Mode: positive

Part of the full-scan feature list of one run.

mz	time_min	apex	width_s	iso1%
441.185	7.02	6.0e3	4	23
480.405	7.02	5.5e3	3	-
600.470	7.02	8.1e3	4	32
566.277	7.02	6.9e3	4	32
260.641	7.03	2.7e4	3	-
477.229	7.03	1.0e4	4	-
269.643	7.03	6.8e3	4	-
538.242	7.03	6.4e3	4	28
482.551	7.03	2.4e4	3	-
520.271	7.03	2.3e4	4	20
261.137	7.03	8.4e3	4	-
217.104	7.03	4.8e3	2	-
461.264	7.03	4.7e3	4	25
556.443	7.04	1.0e4	4	28
522.318	7.04	8.0e3	3	52
562.326	7.05	1.0e4	3	31
487.280	7.05	9.4e3	3	-
475.281	7.05	7.9e3	8	-
631.326	7.05	5.1e3	3	26
290.669	7.06	1.2e4	4	26
524.785	7.06	9.5e3	3	-
625.312	7.06	6.6e3	2	-
543.344	7.06	5.6e3	3	68
282.669	7.06	5.1e3	3	-
506.359	7.06	8.1e3	4	31
323.639	7.06	7.6e3	4	36
735.415	7.07	1.1e4	3	37
512.415	7.07	1.1e4	3	26
217.107	7.07	5.3e3	2	-
339.289	7.08	8.6e3	10	24
473.346	7.08	5.9e3	4	23
468.389	7.09	8.7e3	3	25
429.318	7.10	5.4e3	4	-
125.086	7.11	6.3e3	21	-
217.104	7.11	6.6e3	3	-
627.532	7.11	5.2e3	17	-
341.266	7.12	6.3e3	3	17
508.339	7.14	8.8e3	4	25
425.266	7.14	1.6e4	3	25
550.386	7.15	1.7e4	4	29
403.282	7.15	5.6e3	3	24
217.107	7.16	6.4e3	3	-
98.961	7.16	1.4e4	63	7
371.265	7.18	9.8e3	49	-
225.911	7.18	7.6e3	65	-
165.989	7.18	7.5e3	38	-
508.304	7.20	6.1e3	3	-
341.304	7.20	6.3e3	12	25
303.232	7.21	2.0e4	3	18
341.178	7.21	1.1e4	3	20
548.296	7.21	9.1e3	11	25
751.402	7.22	5.5e3	4	45
735.417	7.22	2.5e4	3	39
564.261	7.22	5.3e3	9	-
522.248	7.22	5.0e3	4	32
466.549	7.23	2.4e4	3	-
252.643	7.23	1.5e4	4	28
504.277	7.23	1.3e4	3	22
461.234	7.23	5.9e3	3	23
294.316	7.24	6.7e3	4	24
508.376	7.25	1.7e4	4	24
733.402	7.25	5.1e3	3	44
463.238	7.25	4.8e3	3	31
104.106	7.25	2.2e4	4	6
379.283	7.25	1.8e4	3	22
401.266	7.25	1.8e4	3	23
274.673	7.25	9.4e3	4	32
209.119	7.26	6.8e3	3	27
485.112	7.27	2.6e4	3	37
456.404	7.27	1.3e4	3	27
279.233	7.29	1.2e4	6	20
317.179	7.29	5.3e3	6	19
482.417	7.30	8.4e3	5	26
751.415	7.31	6.3e3	3	-
165.991	7.31	6.9e3	3	-
514.326	7.32	5.9e3	4	-
377.265	7.33	1.8e4	3	20
337.273	7.33	1.6e4	3	22
263.237	7.33	1.5e4	3	16
439.236	7.33	1.5e4	4	23
355.283	7.33	9.5e3	4	31
245.227	7.33	8.2e3	3	20
536.407	7.34	2.6e4	4	-
427.296	7.34	5.3e3	3	-
340.394	7.35	5.0e3	4	-
217.104	7.35	6.5e3	4	-
735.416	7.41	2.3e4	3	37
217.104	7.41	7.1e3	5	-
177.127	7.44	4.9e3	3	-
219.174	7.44	5.2e3	4	-
427.304	7.45	4.8e3	8	-
536.407	7.46	2.1e4	4	-
518.362	7.46	7.6e3	4	26
546.485	7.46	6.7e3	15	40
351.217	7.46	5.5e3	3	36
385.167	7.47	1.6e4	3	24
373.210	7.47	1.1e4	3	20
311.237	7.47	8.6e3	3	22
435.181	7.47	5.0e3	3	26
562.421	7.49	1.2e4	4	32
679.417	7.49	4.8e3	3	35
428.335	7.50	6.3e3	36	-
256.263	7.51	1.4e4	4	-
413.266	7.51	6.7e3	26	-
217.104	7.52	6.6e3	4	-
427.299	7.52	5.9e3	4	-
378.299	7.53	5.0e3	6	-
352.178	7.54	5.0e3	3	-
311.151	7.54	4.9e3	3	35
237.219	7.55	9.9e3	4	18
735.671	7.55	2.1e4	3	-
368.199	7.56	1.9e4	3	42
742.775	7.56	1.5e4	2	-
796.548	7.56	1.2e4	2	-
455.181	7.56	2.1e4	2	23
714.737	7.56	2.1e4	2	-
721.185	7.56	1.6e4	3	-
473.416	7.56	1.1e4	2	-
377.185	7.56	1.1e4	3	48
753.359	7.56	8.7e3	3	36
804.401	7.56	7.6e3	3	44
325.139	7.56	6.2e3	3	17
529.256	7.56	5.9e3	3	26
378.183	7.56	5.6e3	3	46
159.076	7.57	1.3e4	2	9
740.484	7.58	4.9e3	5	-
327.215	7.58	2.3e4	3	29
259.170	7.58	1.6e4	3	18
118.064	7.58	1.6e4	206	-
603.534	7.58	8.4e3	63	38
221.154	7.59	2.3e4	3	12
288.239	7.59	2.3e4	3	11
669.415	7.59	1.7e4	4	35
259.166	7.59	1.4e4	2	21
235.169	7.59	1.4e4	3	-
687.389	7.59	1.1e4	3	40
411.180	7.59	1.0e4	5	22
717.683	7.59	9.9e3	2	-
605.550	7.59	9.3e3	88	40
207.137	7.59	6.7e3	3	-
813.683	7.59	6.5e3	39	49
762.600	7.59	6.1e3	8	-
592.468	7.59	5.7e3	22	33
365.163	7.59	5.5e3	3	-
796.579	7.59	5.3e3	3	-
510.450	7.59	9.8e3	3	33
359.165	7.59	8.0e3	3	-
577.519	7.59	5.8e3	54	36
623.315	7.59	5.7e3	15	32
766.567	7.59	5.5e3	3	-
270.279	7.60	2.6e4	3	-
762.588	7.60	6.4e3	7	-
425.286	7.62	6.8e3	4	21
282.277	7.62	2.7e4	3	17
217.107	7.63	5.3e3	4	-
217.104	7.63	5.5e3	3	-
125.084	7.65	7.2e3	7	-
437.194	7.65	5.7e3	28	23
369.208	7.66	1.5e4	3	-
387.182	7.66	1.9e4	4	24
165.988	7.66	5.3e3	4	-
376.319	7.67	1.2e4	4	24
343.285	7.67	8.5e3	7	-
375.225	7.67	1.6e4	3	-
281.247	7.69	1.6e4	3	-
802.532	7.69	1.3e4	3	-
700.490	7.69	1.1e4	3	32
344.242	7.69	7.4e3	3	27
794.584	7.69	7.4e3	3	-
666.478	7.69	6.2e3	26	33
798.546	7.69	5.0e3	3	-
319.193	7.69	2.2e4	3	17
325.212	7.69	1.4e4	3	16
768.563	7.69	1.1e4	6	31
766.566	7.69	9.6e3	3	-
850.550	7.69	8.5e3	3	37
820.516	7.69	8.4e3	3	39
796.583	7.69	8.4e3	3	29
335.162	7.69	7.2e3	4	19
627.533	7.69	6.8e3	53	-
360.221	7.69	6.3e3	3	-
639.387	7.69	5.6e3	3	36
393.198	7.69	5.0e3	3	-
872.535	7.69	4.9e3	3	44
546.485	7.70	7.7e3	8	42
846.522	7.70	5.2e3	3	38
406.263	7.70	5.2e3	58	-
494.317	7.70	7.4e3	37	19
538.343	7.70	6.4e3	34	-
357.299	7.72	6.6e3	3	26
217.107	7.72	4.8e3	1	-
407.315	7.73	1.4e4	3	23
429.297	7.73	1.4e4	3	22
415.236	7.74	1.3e4	3	-
353.265	7.74	8.6e3	3	-
762.588	7.74	6.0e3	4	-
185.115	7.74	6.2e3	80	-
678.506	7.75	6.2e3	33	38
744.562	7.76	6.1e3	23	-
672.527	7.76	5.7e3	3	34
413.265	7.77	1.0e4	13	-
279.092	7.78	2.4e4	90	-
628.504	7.79	7.9e3	3	33
217.104	7.79	6.5e3	6	-
210.127	7.80	5.3e3	3	-
584.474	7.80	9.6e3	3	28
331.262	7.81	1.2e4	3	21
387.182	7.81	5.0e3	3	23
413.325	7.82	2.7e4	3	22
540.447	7.82	9.6e3	3	28
229.142	7.82	5.5e3	4	-
357.299	7.83	2.4e4	3	20
379.282	7.83	2.2e4	3	19
265.253	7.83	1.8e4	3	17
375.229	7.83	1.2e4	3	21
427.304	7.83	8.8e3	49	-
247.241	7.83	5.6e3	3	-
731.540	7.83	2.2e4	33	-
441.252	7.83	7.9e3	3	24
512.503	7.84	2.4e4	3	29
496.421	7.84	8.3e3	3	26
501.376	7.84	5.9e3	3	38
229.139	7.84	5.7e3	9	-
351.227	7.85	9.4e3	3	19
345.209	7.85	6.0e3	3	23
744.573	7.85	5.7e3	7	-
766.561	7.85	5.6e3	2	-
111.020	7.85	5.2e3	28	-
165.990	7.86	8.2e3	28	-
489.361	7.87	8.4e3	79	-
457.350	7.87	6.7e3	3	31
371.098	7.87	6.5e3	3	-
355.070	7.87	5.7e3	3	28
559.131	7.88	1.3e4	3	46
621.439	7.88	1.2e4	75	-
99.513	7.89	1.0e4	25	-
91.505	7.90	1.3e4	26	-
118.122	7.91	8.9e3	5	-
143.959	7.92	8.4e3	27	-
186.981	7.93	6.5e3	31	-
140.996	7.93	1.3e4	35	-
565.364	7.93	9.1e3	3	29
746.594	7.94	5.9e3	3	-
516.388	7.94	4.9e3	13	-
184.986	7.95	1.5e4	30	8
361.234	7.95	1.4e4	57	-
472.363	7.95	7.2e3	10	33
217.104	7.96	7.4e3	9	-
428.335	7.96	8.4e3	9	28
229.142	7.97	6.5e3	5	-
439.339	7.98	1.2e4	3	24
516.345	7.98	8.5e3	4	-
494.360	7.98	2.1e4	4	27
125.986	8.01	2.3e4	1	-
284.298	8.01	1.6e4	2	-
280.097	8.01	9.4e3	13	-
310.314	8.01	6.1e3	3	-
118.065	8.01	8.7e3	15	-
796.579	8.01	6.3e3	4	-
520.374	8.02	2.7e4	4	24
542.358	8.02	1.0e4	4	26
677.549	8.02	8.5e3	12	-
785.583	8.02	6.7e3	53	-
371.225	8.02	5.8e3	3	-
445.232	8.02	5.8e3	3	-
759.570	8.03	1.0e4	46	-
762.602	8.03	6.9e3	36	-
774.608	8.04	6.1e3	34	-
194.153	8.04	1.7e4	114	-
538.423	8.04	1.6e4	4	29
560.407	8.04	1.1e4	5	35
788.615	8.05	2.3e4	50	37
746.577	8.06	7.6e3	3	-
229.142	8.06	6.3e3	11	-
184.073	8.07	1.4e4	41	-
812.606	8.07	7.8e3	34	-
564.438	8.08	2.3e4	4	29
540.534	8.08	1.8e4	3	32
586.420	8.09	1.6e4	4	28
104.107	8.09	6.0e3	10	-
395.219	8.09	1.8e4	3	22
748.526	8.11	9.1e3	22	-
217.104	8.13	5.4e3	5	-
766.559	8.14	2.5e4	3	-
850.552	8.14	1.0e4	4	32
339.182	8.14	9.6e3	4	18
846.527	8.14	9.4e3	5	30
872.539	8.14	7.9e3	4	37
770.500	8.14	7.5e3	15	56
836.611	8.14	5.0e3	19	36
854.565	8.15	2.5e4	4	42
768.567	8.15	2.3e4	3	32
625.391	8.15	1.8e4	18	30
856.578	8.15	1.6e4	4	29
380.210	8.15	1.5e4	4	21
796.583	8.15	1.4e4	3	-
413.266	8.15	1.3e4	26	25
265.253	8.15	1.2e4	4	20
814.568	8.15	1.1e4	3	37
794.589	8.15	1.1e4	4	-
812.560	8.15	1.0e4	2	28
740.529	8.15	9.6e3	7	-
741.532	8.15	9.4e3	21	-
820.519	8.15	9.2e3	21	41
835.664	8.15	8.6e3	19	-
742.534	8.15	8.5e3	4	-
790.558	8.15	8.4e3	12	-
816.582	8.15	8.1e3	5	26
782.851	8.15	8.1e3	3	-
666.479	8.15	7.2e3	10	49
767.548	8.15	7.2e3	7	-
725.830	8.15	6.2e3	2	-
848.545	8.15	6.1e3	7	-
728.521	8.15	6.0e3	4	-
802.537	8.15	5.8e3	4	-
793.553	8.15	5.2e3	3	-
713.444	8.15	4.9e3	12	-
792.565	8.15	8.4e3	9	-
450.291	8.15	8.3e3	80	-
301.076	8.15	7.3e3	19	19
750.536	8.16	4.7e3	25	38
284.292	8.18	7.5e3	2	-
812.605	8.18	6.6e3	12	-
236.073	8.18	4.9e3	26	-
681.577	8.19	5.3e3	4	51
612.438	8.20	5.5e3	5	41
590.454	8.20	7.9e3	5	34
229.139	8.21	6.4e3	2	-
651.565	8.21	6.0e3	3	40
354.284	8.21	7.1e3	73	-
196.312	8.22	4.7e3	49	-
383.203	8.22	8.4e3	22	-
451.317	8.23	2.2e4	3	22
719.627	8.23	1.2e4	4	44
229.142	8.24	7.8e3	4	-
835.601	8.26	5.0e3	16	-
494.564	8.27	8.2e3	3	35
621.438	8.28	8.8e3	20	-
425.214	8.29	4.9e3	43	-
718.539	8.30	7.0e3	12	-
336.325	8.30	6.0e3	4	23
357.137	8.30	7.4e3	81	-
516.388	8.30	4.8e3	25	-
640.586	8.32	1.5e4	3	38
428.335	8.32	7.0e3	24	-
770.572	8.33	4.8e3	15	-
217.107	8.34	7.5e3	11	-
341.304	8.37	5.3e3	4	23
149.081	8.37	5.1e3	126	-
744.560	8.39	1.2e4	30	-
677.557	8.39	4.8e3	9	-
633.150	8.39	5.9e3	2	47
889.526	8.42	5.4e3	49	-
299.139	8.43	8.0e3	3	20
820.610	8.43	5.8e3	1	-
776.584	8.45	1.1e4	3	30
732.558	8.46	2.3e4	4	31
217.107	8.47	7.7e3	5	-
737.515	8.47	6.5e3	4	43
522.597	8.48	1.1e4	4	32
688.534	8.48	2.6e4	4	38
685.433	8.48	1.3e4	11	-
709.510	8.48	1.2e4	12	-
693.491	8.48	1.1e4	4	37
217.104	8.48	7.6e3	5	-
649.464	8.50	1.9e4	4	33
209.204	8.51	1.6e4	2	-
284.297	8.51	1.3e4	3	-
332.335	8.51	1.0e4	3	-
441.354	8.51	1.0e4	4	24
686.438	8.51	4.8e3	12	-
247.167	8.51	4.7e3	37	-
792.585	8.52	5.8e3	14	-
406.263	8.52	5.0e3	19	-
628.514	8.52	4.8e3	4	42
556.458	8.52	2.4e4	4	29
229.139	8.52	8.4e3	3	-
584.486	8.52	7.7e3	4	38
473.362	8.53	1.0e4	5	24
540.462	8.53	8.0e3	4	-
512.428	8.53	7.3e3	4	32
236.070	8.53	4.8e3	6	-
261.130	8.53	7.3e3	81	-
217.104	8.54	7.8e3	5	-
467.369	8.56	4.8e3	3	-
166.106	8.58	6.1e3	37	-
429.239	8.59	6.7e3	3	-
413.474	8.60	1.7e4	2	-
149.023	8.60	1.4e4	3	-
766.569	8.61	1.1e4	11	38
138.102	8.61	5.6e3	30	-
217.107	8.62	7.4e3	6	-
788.555	8.66	5.2e3	2	45
234.040	8.66	2.0e4	151	16
220.023	8.66	5.7e3	37	-
459.302	8.67	1.1e4	3	27
149.081	8.69	5.0e3	115	-
229.139	8.70	6.8e3	5	-
754.535	8.71	1.9e4	15	36
550.628	8.72	7.8e3	4	38
